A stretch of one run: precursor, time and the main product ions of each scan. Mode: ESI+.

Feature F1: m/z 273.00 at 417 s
273.0924 (43), 273.1169 (13), 273.1422 (85), 273.1651 (100), 273.1834 (26)

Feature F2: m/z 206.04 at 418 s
73.0309 (100)

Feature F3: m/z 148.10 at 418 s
72.9339 (100)

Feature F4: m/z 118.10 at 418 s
55.9338 (19), 56.9451 (3), 58.0651 (100), 59.0727 (18), 59.0829 (5), 71.9288 (35), 72.9366 (77), 76.9278 (2), 89.9398 (22), 100.9403 (2)

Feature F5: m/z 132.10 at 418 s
55.9336 (27), 56.9336 (6), 62.9288 (18), 62.9826 (6), 71.9295 (39), 72.9299 (16), 72.9370 (32), 73.9370 (27), 89.9381 (6), 90.9042 (100), 90.9380 (15), 90.9486 (16), 113.9586 (3)

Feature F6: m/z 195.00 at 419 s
78.0474 (21), 107.0547 (24), 136.0476 (27), 149.0709 (19), 152.0621 (39), 163.0752 (100), 177.0571 (10)

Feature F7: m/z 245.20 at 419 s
113.9628 (100)

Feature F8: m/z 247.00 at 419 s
124.0875 (100), 205.9131 (86)

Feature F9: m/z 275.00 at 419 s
172.8692 (100)

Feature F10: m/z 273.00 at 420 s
131.9273 (100)

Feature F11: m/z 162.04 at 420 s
70.0647 (9), 73.0279 (100), 99.9703 (3), 116.0719 (26)

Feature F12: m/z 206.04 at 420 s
73.0281 (100)

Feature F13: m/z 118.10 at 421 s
55.9341 (19), 56.9420 (2), 57.9377 (5), 58.0657 (100), 59.0713 (18), 59.0787 (4), 71.9291 (32), 72.9373 (71), 76.9319 (5), 89.9376 (17)

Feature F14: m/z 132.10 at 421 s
55.9344 (7), 56.9365 (7), 62.9291 (22), 71.9297 (28), 72.9358 (56), 73.9351 (22), 73.9446 (5), 89.9377 (21), 90.9042 (100), 90.9395 (17), 103.9554 (4), 113.9497 (4), 113.9606 (6)

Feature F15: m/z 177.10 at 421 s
55.9317 (10), 55.9367 (16), 59.9340 (13), 72.9367 (36), 94.8990 (45), 96.9616 (45), 117.9328 (21), 131.0841 (19), 135.9243 (52), 149.0198 (100), 158.9594 (21)

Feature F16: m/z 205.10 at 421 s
144.9273 (100), 149.0206 (51)

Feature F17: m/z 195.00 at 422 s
108.0570 (64), 135.0509 (33), 136.0504 (100), 163.0795 (24), 165.0739 (24), 177.0905 (38)

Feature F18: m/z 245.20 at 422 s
245.0958 (100), 245.1155 (50)

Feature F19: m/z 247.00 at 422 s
247.0502 (62), 247.0807 (14), 247.0920 (90), 247.1120 (100), 247.1666 (31)

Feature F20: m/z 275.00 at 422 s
140.9095 (100), 215.8195 (93), 243.1239 (33)

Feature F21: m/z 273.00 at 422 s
273.1001 (44), 273.1392 (8), 273.1639 (100)

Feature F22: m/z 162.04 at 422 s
55.9351 (4), 57.9328 (4), 58.9399 (4), 70.0624 (14), 73.0274 (100), 116.0681 (34), 144.0772 (15)

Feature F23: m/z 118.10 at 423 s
55.9344 (29), 56.9426 (4), 58.0658 (100), 59.0714 (18), 59.0832 (3), 71.9293 (30), 72.9372 (91), 89.9382 (13), 89.9455 (4)

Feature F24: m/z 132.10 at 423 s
55.9347 (30), 62.9284 (18), 71.9290 (23), 72.9358 (76), 73.9394 (37), 89.9419 (4), 89.9483 (5), 90.9025 (100), 90.9384 (17), 113.9613 (15)

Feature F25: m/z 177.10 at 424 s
55.9327 (71), 59.9301 (27), 65.0399 (52), 72.9402 (33), 91.0560 (49), 94.9013 (51), 96.9619 (30), 100.9536 (17), 121.0261 (28), 130.9173 (20), 131.0853 (20), 135.9262 (96), 135.9386 (30), 149.0200 (100)

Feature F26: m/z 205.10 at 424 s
55.9346 (40), 65.0390 (85), 130.9189 (61), 130.9286 (61), 158.9590 (100)

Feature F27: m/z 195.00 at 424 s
79.0568 (7), 108.0543 (9), 135.0436 (48), 149.0749 (10), 163.0754 (100), 165.0657 (11), 177.0990 (44)

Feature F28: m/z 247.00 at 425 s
246.8856 (62), 247.0351 (75), 247.0560 (50), 247.0842 (38), 247.1174 (100), 247.1252 (62)

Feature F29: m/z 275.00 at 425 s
194.4276 (100), 210.8724 (69)

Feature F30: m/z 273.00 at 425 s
185.0579 (100)

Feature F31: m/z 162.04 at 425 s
70.0644 (15), 73.0281 (100), 99.9681 (2), 116.0698 (41), 144.0695 (2), 147.1019 (5)

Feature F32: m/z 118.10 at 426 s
55.9340 (24), 56.9427 (3), 58.0645 (100), 59.0728 (29), 59.9301 (4), 71.9283 (31), 72.9363 (87), 76.9250 (3), 89.9391 (22), 91.0520 (2)

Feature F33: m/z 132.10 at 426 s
55.9334 (15), 56.9339 (4), 62.9284 (10), 63.9303 (6), 71.9303 (10), 72.9309 (16), 72.9362 (4), 72.9396 (5), 73.9359 (23), 89.9364 (20), 89.9462 (3), 90.9023 (100), 90.9428 (7)

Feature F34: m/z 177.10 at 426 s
72.9384 (38), 91.0544 (28), 94.8992 (58), 96.9623 (22), 118.0881 (16), 135.9239 (66), 135.9330 (26), 149.0219 (100)

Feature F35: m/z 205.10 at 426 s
149.0228 (100)

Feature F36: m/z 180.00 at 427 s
180.1058 (100)

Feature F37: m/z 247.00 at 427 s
247.0573 (23), 247.0888 (100), 247.1057 (65), 247.1316 (15)

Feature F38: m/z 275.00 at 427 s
80.9442 (84), 256.8493 (100)

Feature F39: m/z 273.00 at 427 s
273.1064 (17), 273.1672 (100), 273.2242 (10)

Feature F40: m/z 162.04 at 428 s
57.9352 (4), 70.0675 (13), 73.0278 (100), 99.9673 (8), 116.0706 (33)

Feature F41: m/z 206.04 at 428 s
206.0826 (100), 206.1206 (60)

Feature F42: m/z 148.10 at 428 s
61.9271 (100)

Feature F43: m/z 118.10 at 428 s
55.9343 (31), 56.9430 (4), 57.0586 (2), 58.0650 (100), 59.0732 (40), 59.9294 (3), 61.9280 (2), 71.9294 (40), 72.9374 (91), 76.9260 (3), 89.9381 (17)

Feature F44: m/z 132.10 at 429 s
55.9349 (15), 56.9324 (7), 62.9279 (9), 71.9300 (21), 72.9378 (49), 73.9375 (28), 89.9391 (12), 90.9032 (100), 90.9397 (29), 90.9752 (5), 103.9540 (6), 113.9487 (8)

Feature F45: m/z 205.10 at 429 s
205.1495 (100)

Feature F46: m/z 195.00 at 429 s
136.0475 (53), 163.0781 (100)

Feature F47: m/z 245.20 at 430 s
129.0679 (100)

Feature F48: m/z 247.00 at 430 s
124.0902 (100)

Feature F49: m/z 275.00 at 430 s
133.2646 (100)

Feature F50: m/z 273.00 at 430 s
237.9310 (100)

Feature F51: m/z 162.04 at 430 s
70.0629 (7), 73.0281 (100), 116.0723 (43), 144.0704 (9)

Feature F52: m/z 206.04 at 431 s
55.9349 (100)

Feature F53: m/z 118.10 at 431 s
55.9343 (24), 56.9440 (4), 57.8892 (4), 58.0650 (100), 58.8928 (2), 59.0727 (26), 59.9301 (4), 61.9269 (3), 71.9293 (31), 72.9372 (83), 76.9308 (3), 76.9342 (2), 89.9395 (20)

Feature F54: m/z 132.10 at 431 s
55.9336 (21), 56.9314 (6), 62.9281 (5), 62.9349 (4), 62.9820 (14), 71.9288 (9), 72.9353 (46), 73.9360 (15), 88.9557 (3), 89.9369 (6), 90.9027 (100), 90.9393 (15), 113.9577 (19)

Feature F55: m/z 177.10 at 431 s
55.9344 (56), 65.0371 (35), 71.9288 (9), 72.9369 (49), 90.9024 (58), 91.0514 (31), 94.8978 (38), 96.9598 (33), 117.9353 (15), 118.0889 (36), 121.0317 (36), 128.9527 (12), 135.9232 (48), 149.0232 (100)

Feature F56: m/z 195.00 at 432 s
58.0676 (13), 121.0602 (19), 135.0518 (40), 149.0809 (43), 163.0723 (22), 163.0817 (100)

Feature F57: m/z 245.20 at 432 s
245.0981 (100), 245.1166 (100)

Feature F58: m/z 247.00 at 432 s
246.8645 (25), 247.0908 (49), 247.1074 (25), 247.1189 (33), 247.1574 (100)

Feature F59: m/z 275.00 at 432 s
275.1070 (18), 275.1612 (100)

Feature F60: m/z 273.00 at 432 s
213.8613 (100)

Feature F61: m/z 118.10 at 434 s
55.9345 (32), 56.9414 (4), 57.9412 (5), 58.0651 (97), 59.0734 (23), 71.9292 (31), 72.9371 (100), 76.9252 (2), 76.9322 (3), 89.9405 (27)

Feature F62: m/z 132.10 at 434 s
55.9332 (20), 56.9319 (4), 62.9286 (34), 71.9286 (8), 72.9353 (61), 73.9390 (19), 89.9342 (11), 89.9415 (6), 90.9029 (100), 113.9555 (19)

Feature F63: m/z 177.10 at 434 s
55.9352 (22), 65.0349 (10), 65.0435 (6), 72.9382 (24), 89.9436 (15), 90.8999 (4), 91.0527 (8), 94.9006 (45), 96.9575 (20), 121.0260 (13), 121.0633 (13), 135.9296 (37), 141.0729 (5), 149.0232 (100)

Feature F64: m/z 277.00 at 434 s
277.0748 (100), 277.1465 (75)

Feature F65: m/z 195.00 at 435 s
77.0391 (46), 136.0452 (61), 163.0681 (100), 163.0788 (89), 177.0877 (46)

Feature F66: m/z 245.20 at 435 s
132.9040 (100)

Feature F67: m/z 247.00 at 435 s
124.0809 (100)

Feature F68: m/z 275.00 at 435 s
134.0886 (100)

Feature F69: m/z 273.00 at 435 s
164.8744 (100)

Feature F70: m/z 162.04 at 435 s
70.0661 (15), 73.0283 (100), 116.0683 (42), 144.0653 (8)

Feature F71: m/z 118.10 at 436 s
55.9333 (16), 56.0487 (3), 56.9416 (3), 58.0648 (100), 59.0722 (29), 59.9296 (3), 71.9288 (38), 72.0815 (2), 72.9361 (74), 76.9306 (3), 89.9394 (12), 89.9469 (2), 100.9429 (3)

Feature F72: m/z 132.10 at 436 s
51.0240 (10), 55.9337 (21), 71.9300 (23), 72.9366 (53), 73.9375 (36), 78.0439 (16), 79.0491 (21), 89.9401 (10), 90.9026 (100), 90.9440 (17), 103.9602 (10), 104.0583 (5), 105.0672 (18), 130.0594 (14)

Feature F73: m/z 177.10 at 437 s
55.9335 (28), 59.9294 (11), 72.9361 (12), 91.0507 (13), 93.0271 (18), 94.8980 (18), 94.9023 (14), 96.9616 (14), 118.0904 (41), 119.0479 (31), 121.0237 (10), 121.0306 (15), 135.9271 (57), 149.0242 (100)

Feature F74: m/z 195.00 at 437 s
93.0652 (12), 107.0493 (27), 121.0213 (7), 134.0995 (60), 167.0748 (100)

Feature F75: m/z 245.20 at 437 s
55.9319 (100)

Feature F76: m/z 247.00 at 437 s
172.8595 (100)

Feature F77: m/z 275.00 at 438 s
127.8849 (4), 134.0896 (100), 190.0222 (5), 190.0332 (5), 231.0509 (27)

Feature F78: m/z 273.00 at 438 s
134.0895 (100), 164.8680 (13)

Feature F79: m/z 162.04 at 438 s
68.0505 (3), 70.0620 (11), 73.0296 (100), 116.0696 (33)

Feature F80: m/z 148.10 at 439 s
102.0307 (100)

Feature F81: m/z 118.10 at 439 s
55.9337 (25), 56.9403 (3), 58.0647 (100), 59.0714 (25), 59.9288 (2), 71.9295 (29), 72.9372 (68), 76.9283 (3), 89.9407 (19)

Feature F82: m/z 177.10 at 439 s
55.9334 (12), 57.9348 (11), 58.0627 (11), 65.0372 (9), 72.9390 (31), 94.8997 (39), 96.9600 (12), 118.0882 (15), 121.0260 (8), 131.0662 (100), 135.9215 (29), 149.0223 (17), 149.0302 (9), 158.9599 (9)

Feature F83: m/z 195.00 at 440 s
51.0223 (22), 58.9437 (24), 77.0354 (7), 163.0804 (100), 177.0900 (31)

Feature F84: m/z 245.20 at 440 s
130.0635 (100)

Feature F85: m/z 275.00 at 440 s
100.9337 (5), 130.0691 (23), 131.0695 (9), 134.0908 (100), 171.8625 (11), 187.0066 (11), 200.8535 (12), 231.0556 (12)

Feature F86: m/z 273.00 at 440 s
51.9399 (100), 99.0796 (69), 134.0914 (80)

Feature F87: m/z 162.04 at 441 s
55.9363 (6), 68.0491 (5), 73.0288 (100), 116.0700 (55), 134.0805 (9)

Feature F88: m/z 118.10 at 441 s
55.9336 (23), 56.9383 (3), 58.0653 (100), 59.0735 (28), 59.9272 (2), 71.9293 (35), 72.9370 (79), 76.9337 (2), 89.9403 (27), 91.0559 (2), 100.9414 (2), 100.9583 (2)

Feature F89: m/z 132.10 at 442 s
55.9328 (13), 56.9366 (4), 61.9259 (5), 62.9282 (17), 71.9294 (21), 72.9323 (54), 73.9365 (27), 78.0480 (10), 79.0516 (6), 89.9397 (17), 90.9027 (100), 90.9407 (15), 113.9592 (14), 114.9643 (7)

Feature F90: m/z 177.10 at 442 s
55.9330 (10), 72.9347 (13), 73.0467 (14), 77.0343 (6), 104.0566 (10), 115.0018 (13), 121.0278 (8), 130.0641 (19), 131.0677 (100), 133.0131 (33), 133.0458 (6), 135.9292 (13), 149.0225 (18), 149.0413 (18)

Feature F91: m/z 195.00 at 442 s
55.9361 (6), 77.0405 (10), 108.0470 (35), 121.0273 (8), 152.0597 (18), 159.1189 (9), 163.0743 (100)

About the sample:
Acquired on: ABI Sciex 5600 TripleTOF
Run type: standard
Sample: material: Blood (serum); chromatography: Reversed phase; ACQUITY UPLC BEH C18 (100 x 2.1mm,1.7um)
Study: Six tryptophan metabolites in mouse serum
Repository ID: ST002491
